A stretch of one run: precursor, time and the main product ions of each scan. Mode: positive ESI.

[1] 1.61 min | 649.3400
strong (>30%): 444.218
medium (5-30%): 404.230 426.172 528.038 592.284
weak (<5%): 266.049 274.012 288.249 288.865 363.208 427.067 472.198 604.196

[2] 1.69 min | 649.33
strong (>30%): 444.216
medium (5-30%): 404.231 426.300 592.216
weak (<5%): 258.833 266.211 270.137 274.074 288.723 363.048 427.169 469.208 472.297 528.068

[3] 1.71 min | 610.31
strong (>30%): 497.062
medium (5-30%): 274.096 405.290 469.114
weak (<5%): 178.231 196.219 224.878 345.383 384.213 387.148 496.129

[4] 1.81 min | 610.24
strong (>30%): 497.099
medium (5-30%): 178.142 195.977 274.334 384.020 405.236 468.995
weak (<5%): 178.814 387.012 433.376

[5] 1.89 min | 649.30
strong (>30%): 444.208
medium (5-30%): 404.152 426.395
weak (<5%): 266.125 270.005 273.909 291.976 309.706 310.667 363.134 427.175 472.368 528.022 592.245

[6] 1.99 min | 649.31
strong (>30%): 444.218
medium (5-30%): 404.083 426.147
weak (<5%): 247.928 266.943 268.766 270.088 274.034 287.320 292.015 305.355 328.161 342.111 427.141 428.181 472.265 513.110 527.864 592.158 630.305

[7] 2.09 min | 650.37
strong (>30%): 444.235
medium (5-30%): 266.042 404.195 405.215 426.367 445.221 592.646 593.498 606.907
weak (<5%): 193.233 257.070 261.213 267.320 270.073 273.155 274.022 311.666 355.983 362.976 384.968 426.976 427.865 468.739 470.200 528.182 591.917

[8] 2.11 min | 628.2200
strong (>30%): 498.138 611.026
medium (5-30%): 409.387 497.013 595.803
weak (<5%): 514.237 524.249 602.125 611.635

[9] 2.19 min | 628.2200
strong (>30%): 498.326 611.156
medium (5-30%): 273.924 405.078 493.958 497.348 571.740

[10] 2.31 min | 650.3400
strong (>30%): 404.027 444.085 445.287 592.285 607.109
medium (5-30%): 266.175 272.082 288.777 307.973 310.147 311.834 363.291 410.241 451.970 473.090 537.099 612.078
weak (<5%): 442.019

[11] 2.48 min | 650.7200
strong (>30%): 286.809 444.235 593.032 607.066
medium (5-30%): 292.007 405.434 406.164 418.713 445.362 451.692 503.021 549.061 577.387 591.004 608.829 633.660
weak (<5%): 384.930

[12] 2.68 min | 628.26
strong (>30%): 498.040 611.161
medium (5-30%): 404.014 469.953 496.993 514.114 533.569 539.602 584.222

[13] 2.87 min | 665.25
strong (>30%): 604.889
medium (5-30%): 218.098 370.148 405.886 423.997 443.266 507.039 544.406 578.838 587.058 603.307
weak (<5%): 241.728 319.075 447.383 551.270

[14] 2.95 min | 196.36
strong (>30%): 137.996 138.893
medium (5-30%): 181.092
weak (<5%): 152.007

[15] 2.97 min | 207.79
strong (>30%): 167.063 189.216 192.055
medium (5-30%): 190.112

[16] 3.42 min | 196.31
strong (>30%): 138.032
medium (5-30%): 138.852
weak (<5%): 112.063 124.147 139.907 151.125

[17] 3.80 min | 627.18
strong (>30%): 610.148
medium (5-30%): 490.663 497.103 508.458 520.475 588.562 589.715 599.046
weak (<5%): 477.798

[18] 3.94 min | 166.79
strong (>30%): 125.890
medium (5-30%): 126.629 143.768 144.701 148.859

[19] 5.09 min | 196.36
strong (>30%): 138.060
medium (5-30%): 109.976 138.880
weak (<5%): 140.008 150.847 181.057

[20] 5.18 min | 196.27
strong (>30%): 138.024 138.817
medium (5-30%): 155.864
weak (<5%): 137.134 151.866 153.861 182.070

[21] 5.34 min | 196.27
strong (>30%): 138.038 138.826
weak (<5%): 122.091 153.170 154.041 163.032 172.914

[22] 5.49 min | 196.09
strong (>30%): 138.031 138.818
weak (<5%): 109.955 111.000 140.154 151.009 152.127

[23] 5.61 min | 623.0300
strong (>30%): 199.978 405.838 423.894 604.936
medium (5-30%): 182.017 370.037 387.935 466.940 507.206 547.017 561.005 564.874 568.990 586.955
weak (<5%): 200.791 206.968 275.054 330.030 366.034 387.257 525.073 528.682 551.075 560.233 605.556

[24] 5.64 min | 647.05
strong (>30%): 609.113 610.127 611.082

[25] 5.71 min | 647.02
strong (>30%): 609.083 610.084 611.068
weak (<5%): 530.524 566.087 567.165

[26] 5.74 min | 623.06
strong (>30%): 406.051 423.888 604.960
medium (5-30%): 199.997 369.922 387.875 524.777 542.816 560.956 569.113 587.205
weak (<5%): 218.093 330.101 337.348 363.150 365.874 380.989 388.893 502.909 506.806 547.127 550.861 564.979

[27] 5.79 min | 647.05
strong (>30%): 609.086 610.060 611.072
weak (<5%): 538.964

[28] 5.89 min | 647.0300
strong (>30%): 609.057 611.086
medium (5-30%): 610.069

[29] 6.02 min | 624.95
strong (>30%): 199.855 426.120 606.933
medium (5-30%): 182.229 183.021 200.777 407.933 527.151 539.517 569.032 571.105 589.094 605.987
weak (<5%): 370.200 388.076 393.476 406.215 419.865 438.202 468.947 487.901 512.584 525.805 549.194 565.984 566.940

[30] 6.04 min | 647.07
strong (>30%): 609.092 611.054
medium (5-30%): 609.973

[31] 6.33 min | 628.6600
strong (>30%): 569.010 611.394
medium (5-30%): 369.869 548.848 596.728 600.523 610.012
weak (<5%): 415.993 470.042 498.381

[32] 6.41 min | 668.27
strong (>30%): 396.910 413.870 467.123 496.915 523.080 568.120
medium (5-30%): 512.067 569.562 597.020 623.022

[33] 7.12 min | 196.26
strong (>30%): 138.079
medium (5-30%): 138.860 151.015
weak (<5%): 123.054 181.192

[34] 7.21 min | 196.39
strong (>30%): 138.070
medium (5-30%): 138.945 152.000
weak (<5%): 111.066 151.049 180.843

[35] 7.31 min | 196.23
strong (>30%): 137.968 138.839
weak (<5%): 140.001 151.074

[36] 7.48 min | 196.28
strong (>30%): 138.036 138.860
medium (5-30%): 151.105
weak (<5%): 112.088

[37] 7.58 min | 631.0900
strong (>30%): 571.003
medium (5-30%): 372.065 527.017 552.854
weak (<5%): 199.795 218.108 389.917 431.914 500.368 509.147 512.909 531.036 570.304 588.924

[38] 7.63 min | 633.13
strong (>30%): 573.007
medium (5-30%): 182.128 183.129 373.941 511.180 590.896
weak (<5%): 220.009 321.154 363.123 371.142 372.034 373.142 391.813 456.857 472.946 491.227 514.990 528.993 532.984 554.808 574.729 604.588

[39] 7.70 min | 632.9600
strong (>30%): 573.016
medium (5-30%): 371.891 380.834 509.999 515.042 529.202 572.023
weak (<5%): 182.062 183.908 219.926 241.984 275.031 318.874 374.232 390.843 391.995 415.819 431.678 433.030 434.037 458.758 461.440 514.144 528.277 535.152 574.056 590.058

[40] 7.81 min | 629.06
strong (>30%): 569.008
medium (5-30%): 182.035 370.012 422.935 456.323 498.014 525.107
weak (<5%): 182.846 308.265 317.732 430.008 492.413 507.281 512.659 554.553 611.195

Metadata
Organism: Moorea producens
Preparation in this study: Filaments extracted with 2:1 dichloromethane/methanol, dissolved in acetonitrile at 1 mg/mL, filtered; reversed-phase C18 LC on LCQ Advantage or LTQ FT, positive mode.
Method: LCQ Advantage, LC-MS
Extract: dichloromethane/methanol 2:1, dissolved in acetonitrile
Medium: SW-BG11
Treatment: excess sodium iodide
Strain: JHB
Material: crude extract of filaments
Data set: Moorea producens JHB Metabolome
